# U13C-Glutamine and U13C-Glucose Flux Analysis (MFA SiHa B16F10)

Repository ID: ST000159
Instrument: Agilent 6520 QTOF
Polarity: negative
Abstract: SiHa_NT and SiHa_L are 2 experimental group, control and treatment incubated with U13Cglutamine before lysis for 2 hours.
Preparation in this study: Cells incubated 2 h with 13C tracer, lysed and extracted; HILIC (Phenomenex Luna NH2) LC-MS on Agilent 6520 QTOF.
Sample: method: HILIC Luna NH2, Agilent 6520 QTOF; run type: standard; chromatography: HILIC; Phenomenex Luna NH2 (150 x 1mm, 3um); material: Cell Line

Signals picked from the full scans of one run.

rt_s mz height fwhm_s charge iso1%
228 709.559 1.3e3 17 - -
228 585.346 1.3e3 13 - -
228 423.269 1.0e3 23 - -
229 234.080 1.2e3 22 - -
229 334.148 1.0e3 9 - -
229 521.318 9.4e2 9 - -
230 573.324 1.9e3 25 - -
230 419.250 1.6e3 24 - -
230 274.878 1.2e3 8 - -
230 477.326 1.1e3 8 - -
230 354.855 1.1e3 7 - -
230 583.333 1.1e3 23 - -
230 465.287 1.1e3 16 - -
230 177.042 1.0e3 146 - -
231 511.347 1.2e3 9 - -
231 435.275 1.0e3 13 - -
232 573.332 1.6e3 10 - -
233 522.344 1.6e3 9 - -
233 220.065 1.4e3 66 - -
233 587.330 1.3e3 14 - -
233 368.187 1.2e3 21 - -
233 512.295 9.6e2 6 - -
233 517.275 9.5e2 12 - -
234 483.295 2.4e3 52 - -
234 481.293 1.8e3 8 2 41
234 536.353 1.1e3 23 - -
234 485.260 1.1e3 6 - -
235 130.971 1.0e3 11 - -
237 525.305 1.4e3 12 - -
237 285.050 1.3e3 28 - -
237 468.291 1.0e3 4 - -
238 493.318 1.7e3 16 - -
238 958.986 1.4e3 8 - -
238 378.276 9.7e2 55 - -
239 420.846 1.8e3 26 - -
239 433.296 1.1e3 17 - -
242 311.902 1.2e3 18 - -
242 291.103 1.2e3 46 - -
243 998.022 1.2e3 72 - -
243 421.837 1.1e3 33 - -
244 485.258 1.2e3 8 - -
244 321.869 1.1e3 27 - -
244 334.145 1.1e3 17 - -
244 299.127 9.6e2 7 - -
244 541.325 9.5e2 16 - -
245 537.301 1.1e3 5 - -
246 494.340 1.3e3 10 - -
246 408.282 1.1e3 31 - -
247 360.882 1.6e3 28 - -
247 342.173 1.4e3 8 - -
247 527.288 1.2e3 12 - -
248 545.234 2.2e3 30 - -
248 220.068 1.1e3 21 - -
249 267.153 1.2e3 6 - -
249 485.268 1.2e3 5 - -
251 293.178 2.2e3 10 - -
251 420.846 1.8e3 52 - -
251 461.272 1.2e3 12 - -
251 488.287 9.6e2 28 - -
252 297.158 1.2e3 7 - -
252 489.290 1.0e3 15 - -
252 336.902 9.4e2 5 - -
253 300.912 1.1e3 26 - -
254 487.286 2.3e3 62 - -
254 1015.998 1.5e3 57 - -
254 581.362 1.3e3 29 - -
254 583.328 1.2e3 11 - -
255 89.025 1.2e3 94 - -
255 368.182 1.1e3 8 - -
256 368.189 1.4e3 17 1 36
256 465.292 1.1e3 23 - -
256 378.273 9.8e2 16 - -
257 360.877 1.5e3 24 - -
257 493.309 1.5e3 26 - -
257 452.817 9.8e2 13 - -
257 482.280 9.6e2 15 - -
258 524.217 1.0e3 6 - -
259 454.270 2.0e3 44 - -
259 488.280 1.0e3 12 - -
260 481.299 1.7e3 56 - -
260 515.306 1.1e3 8 - -
260 380.256 1.0e3 11 - -
261 353.859 1.7e3 35 - -
261 325.178 1.5e3 12 - -
261 247.043 1.1e3 25 - -
261 331.101 9.9e2 5 - -
262 412.827 2.2e3 31 - -
262 411.229 1.0e3 18 - -
263 525.310 1.5e3 12 - -
263 429.216 1.3e3 7 - -
264 449.289 1.4e3 19 - -
264 523.326 1.4e3 26 - -
264 433.296 1.3e3 26 - -
264 267.149 1.1e3 6 - -
264 463.275 9.8e2 23 - -
265 511.294 1.9e3 9 - -
265 321.870 1.4e3 15 - -
265 649.220 1.0e3 34 - -
265 421.840 1.0e3 21 - -
266 490.803 1.6e3 20 - -
266 285.047 1.5e3 13 - -
267 496.316 1.5e3 6 - -
267 429.205 1.4e3 9 - -
267 524.225 1.3e3 30 - -
267 120.038 1.2e3 57 - -
267 372.950 1.1e3 28 - -
267 331.249 1.1e3 78 - -
268 513.305 2.4e3 131 - -
268 335.065 1.5e3 35 - -
268 540.350 1.5e3 8 - -
269 513.301 2.2e3 9 - -
269 295.160 1.8e3 50 - -
269 146.028 1.0e3 42 - -
270 806.997 2.1e3 10 - -
270 297.154 1.4e3 57 - -
270 687.576 9.9e2 42 - -
271 449.293 1.4e3 5 - -
271 423.272 1.2e3 28 - -
271 537.312 1.1e3 16 - -
271 486.259 1.1e3 27 - -
272 368.184 1.5e3 11 - -
272 585.341 1.3e3 35 - -
272 470.260 1.1e3 17 - -
272 512.284 9.9e2 19 - -
273 461.274 1.4e3 8 - -
273 998.020 1.3e3 44 - -
274 958.974 2.1e3 64 - -
274 855.984 1.2e3 23 - -
274 425.205 1.1e3 7 - -
274 334.141 9.9e2 12 - -
275 465.294 1.2e3 21 - -
275 983.997 9.5e2 52 - -
276 525.313 1.6e3 7 - -
276 368.189 1.4e3 29 - -
276 289.064 1.1e3 18 - -
276 256.961 1.1e3 29 - -
276 463.285 9.4e2 7 - -
277 485.261 2.0e3 122 1 47
277 583.338 1.1e3 14 - -
277 258.077 9.8e2 13 - -
277 527.298 9.7e2 11 - -
278 429.210 1.6e3 18 - -
278 435.280 1.2e3 37 - -
278 285.051 1.2e3 15 - -
278 291.102 1.2e3 52 - -
278 1016.006 1.1e3 6 - -
278 309.179 9.9e2 21 - -
279 176.045 2.0e3 124 - -
279 496.323 1.4e3 11 - -
279 256.086 1.2e3 63 - -
279 649.212 9.5e2 11 - -
280 449.292 1.6e3 45 - -
280 325.174 1.3e3 29 - -
280 423.270 9.8e2 7 - -
281 450.929 1.3e3 8 1 35
282 493.314 1.3e3 8 - -
282 458.227 1.1e3 8 - -
282 214.913 1.1e3 16 - -
282 486.256 9.6e2 8 - -
283 335.060 1.2e3 10 - -
283 378.277 1.1e3 14 - -
284 541.333 1.0e3 9 - -
284 277.123 9.7e2 37 - -
284 339.126 9.7e2 13 - -
284 316.927 9.6e2 16 - -
285 571.245 2.3e3 63 - -
285 511.288 2.1e3 61 - -
285 523.345 1.6e3 18 - -
285 546.226 1.0e3 8 - -
286 311.293 2.0e3 11 1 24
286 411.223 1.2e3 13 - -
286 299.130 1.1e3 44 - -
286 130.968 1.1e3 26 - -
286 258.075 9.8e2 4 - -
286 489.282 9.6e2 14 - -
286 521.311 9.5e2 37 - -
287 461.270 1.1e3 21 - -
288 467.303 2.1e3 89 - -
288 499.301 1.7e3 65 - -
288 525.305 1.6e3 20 - -
288 422.990 1.4e3 65 - -
288 157.123 1.4e3 20 - -
288 458.233 1.2e3 36 - -
288 311.167 1.0e3 42 - -
288 432.832 1.0e3 14 - -
289 297.152 1.5e3 11 - -
289 315.253 9.9e2 13 - -
290 371.871 2.4e3 11 - -
290 321.867 1.6e3 23 - -
290 509.331 1.5e3 31 - -
290 431.834 1.2e3 41 - -
290 447.276 1.0e3 16 - -
291 540.345 1.5e3 80 - -
292 267.148 1.6e3 61 - -
292 524.220 1.2e3 13 - -
293 301.100 1.0e3 13 - -
294 429.215 1.5e3 7 - -
295 454.270 1.8e3 38 - -
295 313.990 1.4e3 32 - -
295 256.963 1.3e3 16 - -
